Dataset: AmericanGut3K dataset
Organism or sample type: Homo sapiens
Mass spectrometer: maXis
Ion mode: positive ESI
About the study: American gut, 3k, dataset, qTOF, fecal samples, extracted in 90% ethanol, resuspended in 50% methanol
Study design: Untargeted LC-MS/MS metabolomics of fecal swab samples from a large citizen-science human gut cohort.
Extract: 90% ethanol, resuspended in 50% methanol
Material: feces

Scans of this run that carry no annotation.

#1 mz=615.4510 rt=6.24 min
89.060:0.040,133.086:0.046,227.201:1.000,228.204:0.150,597.421:0.160,598.426:0.053,615.451:0.176

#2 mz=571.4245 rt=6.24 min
89.059:0.032,133.086:0.041,227.201:1.000,228.205:0.146,553.395:0.139,554.399:0.047,571.424:0.092

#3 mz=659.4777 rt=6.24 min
89.060:0.057,133.086:0.060,227.201:1.000,228.204:0.150,641.447:0.086,642.451:0.036,659.477:0.144

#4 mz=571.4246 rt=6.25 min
89.060:0.033,133.086:0.039,227.201:1.000,228.204:0.148,553.395:0.202,554.399:0.062,571.424:0.136

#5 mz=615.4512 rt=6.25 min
89.060:0.043,133.086:0.047,227.201:1.000,228.204:0.146,597.422:0.114,598.424:0.044,615.452:0.126

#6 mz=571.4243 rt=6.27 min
89.060:0.035,133.086:0.041,227.201:1.000,228.204:0.147,553.395:0.130,554.399:0.042,571.425:0.082

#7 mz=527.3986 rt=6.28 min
227.201:1.000,228.204:0.141,509.369:0.141,510.372:0.043,527.398:0.046

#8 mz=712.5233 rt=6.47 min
87.045:0.076,89.060:0.212,131.069:0.063,133.089:0.098,177.117:0.063,199.126:0.083,199.167:0.087,221.140:0.069,246.146:0.065,299.254:0.069,309.280:0.215,325.274:1.000,326.278:0.305,355.267:0.068,475.299:0.075,536.541:0.065,537.548:0.085,695.503:0.100,709.348:0.119,709.965:0.247,710.492:0.114,712.519:0.556

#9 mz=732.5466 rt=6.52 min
89.058:0.438,133.085:0.382,149.095:0.323,171.140:0.157,172.141:0.232,177.110:0.405,184.075:0.716,221.138:0.157,227.199:0.343,273.186:0.170,296.197:0.212,303.226:0.193,304.233:0.258,369.269:0.167,557.310:0.160,563.505:0.196,611.400:0.170,716.529:0.206,729.475:0.288,730.442:0.219,730.493:0.582,732.543:1.000

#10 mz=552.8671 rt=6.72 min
133.085:0.109,177.111:0.059,221.137:0.060,227.201:0.156,228.208:0.032,231.208:0.036,253.217:0.049,255.232:1.000,256.237:0.152,542.377:0.032,544.357:0.074,550.520:0.032,550.886:0.051,552.875:0.036

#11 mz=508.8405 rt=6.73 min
89.059:0.096,133.085:0.072,142.027:0.051,177.112:0.050,211.206:0.047,255.232:1.000,256.234:0.208,500.333:0.040,500.828:0.030,507.296:0.038,508.844:0.043

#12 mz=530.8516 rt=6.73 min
87.043:0.038,89.059:0.117,133.085:0.152,166.088:0.038,177.111:0.041,211.207:0.034,255.231:1.000,256.235:0.153,257.237:0.031,283.267:0.033,377.213:0.033,519.868:0.050,522.338:0.064,522.843:0.038,529.337:0.054,530.849:0.047

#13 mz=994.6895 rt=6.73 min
89.059:0.041,133.086:0.095,177.112:0.090,253.214:0.040,255.231:1.000,256.235:0.253,635.358:0.036,935.483:0.042,994.688:0.315

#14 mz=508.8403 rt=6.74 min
89.060:0.131,133.086:0.082,211.204:0.033,255.232:1.000,256.235:0.173,508.839:0.030

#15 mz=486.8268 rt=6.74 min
89.059:0.106,133.085:0.119,177.111:0.032,211.209:0.033,255.232:1.000,256.236:0.174,478.315:0.066,486.825:0.035

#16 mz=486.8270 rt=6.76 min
89.059:0.128,133.086:0.083,166.095:0.035,177.112:0.039,210.118:0.032,211.207:0.056,255.232:1.000,256.235:0.207,373.221:0.036,475.834:0.031,478.825:0.031

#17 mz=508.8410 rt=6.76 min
87.045:0.035,89.060:0.109,133.087:0.096,142.027:0.035,144.075:0.031,212.210:0.035,221.140:0.043,227.201:0.261,228.203:0.050,255.231:1.000,256.236:0.265,299.252:0.031,309.196:0.030,377.213:0.037,392.753:0.034,500.334:0.059,500.837:0.049,507.294:0.104,508.843:0.042

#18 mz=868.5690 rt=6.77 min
89.059:0.026,255.233:0.109,256.236:0.066,257.239:0.021,639.356:0.020,864.617:0.059,865.614:0.025,868.570:1.000

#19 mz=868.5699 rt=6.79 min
255.233:0.109,256.235:0.076,257.238:0.035,639.359:0.018,864.618:0.082,865.624:0.044,868.570:1.000

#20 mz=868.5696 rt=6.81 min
89.059:0.018,133.085:0.013,255.233:0.124,256.235:0.088,257.239:0.034,639.357:0.024,864.616:0.053,865.619:0.025,868.570:1.000

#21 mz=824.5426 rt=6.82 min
255.233:0.086,256.234:0.077,257.238:0.029,595.331:0.028,820.589:0.064,821.586:0.036,824.543:1.000

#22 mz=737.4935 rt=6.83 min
735.487:1.000,737.494:0.104

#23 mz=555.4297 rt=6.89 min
255.232:1.000,256.235:0.180,537.399:0.152,538.402:0.042,555.428:0.064

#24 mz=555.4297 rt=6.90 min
255.232:1.000,256.236:0.178,537.400:0.138,538.404:0.046,555.429:0.064

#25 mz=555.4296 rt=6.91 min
133.086:0.033,255.232:1.000,256.236:0.162,537.400:0.203,538.403:0.067,555.430:0.088

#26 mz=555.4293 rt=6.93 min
133.086:0.034,255.232:1.000,256.236:0.166,537.400:0.157,538.403:0.054,555.428:0.068

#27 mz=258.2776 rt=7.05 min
81.070:0.179,88.077:0.165,102.083:0.165,109.104:0.101,119.087:0.092,137.950:0.138,199.144:0.119,237.278:0.147,240.081:0.142,256.266:0.582,258.277:1.000

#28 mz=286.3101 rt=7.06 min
83.086:0.058,84.077:0.053,97.100:0.064,123.112:0.047,127.076:0.060,135.044:0.075,135.079:0.044,160.093:0.084,187.152:0.069,197.101:0.093,227.860:0.053,240.232:0.053,286.313:1.000

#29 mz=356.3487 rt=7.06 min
81.068:0.276,109.065:0.276,121.102:0.390,123.115:0.295,127.101:0.438,135.120:0.343,149.097:0.305,149.134:0.305,151.152:0.276,153.129:0.276,160.105:0.324,173.106:0.867,187.151:0.276,209.137:0.286,211.144:0.295,216.127:0.381,309.250:0.305,321.283:0.305,332.309:0.791,338.343:1.000,339.340:0.990,354.314:0.371

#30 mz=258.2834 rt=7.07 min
96.085:0.164,111.077:0.175,130.067:0.140,162.054:0.140,188.070:0.170,229.074:0.140,229.236:0.099,256.262:0.216,258.281:1.000

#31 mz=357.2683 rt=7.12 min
78.011:0.421,81.072:0.547,111.082:0.347,119.087:0.579,120.082:0.411,160.099:0.474,165.093:0.505,174.116:0.347,175.079:0.368,175.148:0.547,189.166:0.495,215.177:0.463,243.182:0.432,245.141:0.389,261.185:0.610,311.281:0.358,322.312:0.347,331.316:0.463,332.308:0.947,338.337:1.000,339.362:0.411,355.247:0.663

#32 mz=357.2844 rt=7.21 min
79.053:0.419,135.115:0.406,137.081:0.541,147.117:0.541,153.094:0.446,160.098:0.595,161.101:0.433,166.159:0.500,173.106:0.825,201.168:0.527,203.177:0.419,211.143:0.662,215.177:1.000,243.177:0.554,243.215:0.757,247.141:0.446,261.183:0.662,266.250:0.487,325.156:0.419,332.316:0.460,338.336:0.568,339.290:0.419

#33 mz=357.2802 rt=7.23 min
95.086:0.162,105.069:0.091,109.101:0.091,131.084:0.088,135.116:0.150,145.100:0.062,147.120:0.064,160.099:0.064,173.106:0.066,198.156:0.071,215.182:0.110,221.152:0.102,247.171:0.078,261.186:0.076,263.198:0.064,280.278:0.066,332.312:0.117,333.311:0.066,339.270:0.078,355.242:0.129,355.290:0.107,357.284:1.000

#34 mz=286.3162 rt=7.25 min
81.070:0.733,135.115:0.867,142.077:0.800,146.060:1.000,173.059:0.733,189.161:0.867,193.163:0.700,244.233:0.700,269.302:0.533,284.294:0.867

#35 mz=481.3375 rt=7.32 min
89.060:0.148,133.087:0.149,177.113:0.130,283.263:1.000,284.265:0.151,479.338:0.049

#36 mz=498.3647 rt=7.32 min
89.060:0.076,133.085:0.049,177.111:0.052,210.113:0.031,232.128:0.034,239.235:0.059,283.263:1.000,284.267:0.244,479.402:0.055,492.332:0.056,495.568:0.091

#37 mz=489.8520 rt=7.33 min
87.044:0.035,89.061:0.116,103.040:0.031,133.087:0.060,134.089:0.036,165.090:0.040,166.091:0.064,171.136:0.070,177.115:0.070,221.138:0.094,239.239:0.088,265.165:0.042,283.264:1.000,284.266:0.221,488.291:0.049

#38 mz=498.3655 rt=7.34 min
89.060:0.099,133.087:0.035,166.093:0.037,177.108:0.038,239.237:0.043,283.263:1.000,284.265:0.161,373.221:0.031,492.832:0.036

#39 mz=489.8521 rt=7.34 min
89.059:0.077,133.089:0.038,283.263:1.000,284.268:0.123

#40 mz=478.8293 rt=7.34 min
89.059:0.106,133.086:0.131,177.111:0.096,239.235:0.065,283.263:1.000,284.266:0.202

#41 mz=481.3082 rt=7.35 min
89.060:0.113,133.086:0.172,177.112:0.107,221.138:0.033,239.237:0.052,283.264:1.000,284.265:0.180,481.308:0.897

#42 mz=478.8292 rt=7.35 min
89.060:0.100,133.085:0.134,177.113:0.054,283.264:1.000,284.268:0.194

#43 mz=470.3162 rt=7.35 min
83.085:0.046,86.104:0.041,89.059:0.059,95.086:0.043,109.100:0.054,133.089:0.084,144.080:0.057,166.090:0.033,177.108:0.058,221.139:0.063,239.240:0.078,240.240:0.037,281.245:0.034,283.263:1.000,284.265:0.274,285.272:0.040,307.720:0.039,377.214:0.034,467.534:0.043

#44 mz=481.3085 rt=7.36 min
85.102:0.020,89.060:0.073,133.086:0.087,177.112:0.060,239.237:0.052,283.264:0.644,284.268:0.142,285.272:0.021,470.319:0.019,479.325:0.020,481.307:1.000

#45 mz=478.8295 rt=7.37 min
89.060:0.123,133.086:0.043,177.111:0.042,239.239:0.096,283.264:1.000,284.267:0.179,470.313:0.033

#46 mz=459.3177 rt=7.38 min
87.043:0.042,89.059:0.235,133.085:0.153,177.111:0.097,221.146:0.032,239.238:0.041,283.264:1.000,284.264:0.107,285.272:0.048,309.189:0.032,456.787:0.045,457.353:0.058

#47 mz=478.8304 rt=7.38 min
89.058:0.091,98.984:0.030,133.088:0.149,166.093:0.046,177.113:0.058,199.168:0.039,210.113:0.038,219.127:0.045,232.135:0.049,239.239:0.052,240.244:0.041,283.264:1.000,284.268:0.281,470.317:0.030,470.817:0.037

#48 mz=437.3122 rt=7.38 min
85.101:0.072,87.043:0.041,89.062:0.252,95.087:0.078,97.101:0.032,98.983:0.242,107.069:0.074,123.036:0.043,123.116:0.035,133.086:0.267,137.134:0.040,175.099:0.034,177.113:0.137,222.146:0.036,239.238:0.084,283.265:1.000,284.266:0.171,285.277:0.041,327.223:0.037,377.263:0.034,434.272:0.040,435.349:0.037

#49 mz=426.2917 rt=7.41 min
85.102:0.043,89.057:0.120,95.087:0.128,98.102:0.056,109.101:0.177,113.096:0.049,161.100:0.041,165.168:0.094,177.156:0.047,188.098:0.068,193.100:0.049,205.117:0.070,206.084:0.041,239.138:0.036,239.238:0.092,258.123:0.049,275.235:0.066,283.263:1.000,284.268:0.214,296.279:0.038,405.278:0.043,416.255:0.043

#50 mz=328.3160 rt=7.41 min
125.131:0.490,131.085:0.451,159.115:0.353,227.137:0.470,229.931:0.314,265.943:0.470,267.263:0.432,271.183:0.353,283.259:0.333,286.309:0.941,293.304:0.628,306.044:0.392,310.286:0.530,310.319:1.000,311.275:0.568,312.314:0.667,326.095:0.373,326.378:0.921

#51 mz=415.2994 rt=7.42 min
85.103:0.107,87.043:0.152,89.060:0.304,95.087:0.105,133.084:0.353,162.057:0.053,165.159:0.061,177.113:0.089,194.822:0.059,195.070:0.089,221.141:0.110,239.241:0.142,240.244:0.065,253.190:0.053,283.266:1.000,284.267:0.172,285.269:0.067,296.184:0.053,309.194:0.071,395.334:0.057,412.760:0.456,413.771:0.079

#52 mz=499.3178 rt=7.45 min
85.102:0.046,113.135:0.055,123.113:0.055,146.106:0.041,151.072:0.061,177.107:0.087,205.140:0.045,245.226:0.059,248.173:0.062,258.236:0.077,259.172:0.041,309.273:0.116,323.274:0.050,325.281:0.041,380.335:0.041,381.307:0.068,392.241:0.057,467.206:0.043,496.515:0.045,496.567:0.075,497.340:0.080,499.319:1.000

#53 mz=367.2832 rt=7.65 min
109.098:0.057,125.132:0.050,155.086:0.050,157.119:0.040,168.070:0.042,247.243:0.047,259.231:0.042,273.249:0.043,306.174:0.038,341.110:0.030,365.200:0.059,365.256:0.037,365.284:0.042,367.279:1.000

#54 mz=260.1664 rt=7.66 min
99.046:0.053,146.055:0.061,175.063:0.061,260.165:1.000

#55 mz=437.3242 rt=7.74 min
98.984:0.424,116.994:0.048,147.108:0.014,170.096:0.013,288.749:0.015,301.308:0.015,435.304:0.019,437.325:1.000

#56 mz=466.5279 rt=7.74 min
83.010:0.235,89.059:0.176,98.983:1.000,113.089:0.163,141.059:0.216,153.050:0.274,154.121:0.163,155.008:0.320,162.132:0.170,178.089:0.209,186.105:0.170,227.174:0.209,232.132:0.183,239.146:0.235,259.206:0.163,318.663:0.176,351.200:0.203,378.344:0.170,413.282:0.183,421.357:0.288,464.346:0.163,464.412:0.163

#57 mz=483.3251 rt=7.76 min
480.551:0.034,481.251:0.039,481.350:1.000,481.553:0.042,483.330:0.292

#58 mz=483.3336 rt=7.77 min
313.279:0.036,480.556:0.078,481.351:1.000,481.552:0.068,483.331:0.356

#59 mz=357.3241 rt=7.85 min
119.089:0.072,133.099:0.043,135.115:0.051,147.090:0.034,147.117:0.061,150.097:0.031,165.119:0.030,173.109:0.066,187.148:0.035,215.181:0.086,221.156:0.062,247.169:0.037,248.174:0.029,252.950:0.035,258.897:0.036,261.187:0.035,275.197:0.051,339.270:0.035,341.317:0.035,344.407:0.034,355.322:0.060,357.326:1.000

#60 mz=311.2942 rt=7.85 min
143.107:0.060,150.136:0.065,226.248:0.058,235.247:0.045,253.198:0.058,253.256:0.083,271.287:0.047,274.090:0.060,292.165:0.062,311.296:1.000

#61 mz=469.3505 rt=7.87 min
103.039:0.033,121.102:0.031,219.174:0.028,233.187:0.029,239.148:0.036,242.287:0.044,266.196:0.026,299.253:0.035,303.133:0.025,313.277:0.083,317.288:0.026,338.369:0.028,346.004:0.027,353.064:0.040,466.299:0.028,466.471:0.102,466.535:0.672,467.291:0.046,467.333:0.035,467.499:0.087,467.541:0.484,469.350:1.000

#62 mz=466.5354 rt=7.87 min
98.985:0.049,109.109:0.030,126.021:0.027,185.130:0.028,186.138:0.030,191.105:0.029,208.063:0.035,215.257:0.030,227.206:0.027,255.228:0.026,262.073:0.027,297.280:0.368,298.284:0.095,299.846:0.040,313.120:0.031,339.276:0.035,345.317:0.026,362.274:0.035,363.160:0.031,377.186:0.035,447.361:0.029,466.537:1.000

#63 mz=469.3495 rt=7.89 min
89.059:0.043,117.091:0.037,133.067:0.031,157.123:0.031,171.141:0.049,188.075:0.037,201.159:0.032,227.203:0.050,233.156:0.037,290.143:0.054,292.778:0.033,311.290:0.199,312.298:0.035,407.249:0.044,466.455:0.057,466.536:1.000,467.345:0.031,467.371:0.033,467.447:0.101,467.540:0.754,469.350:0.835
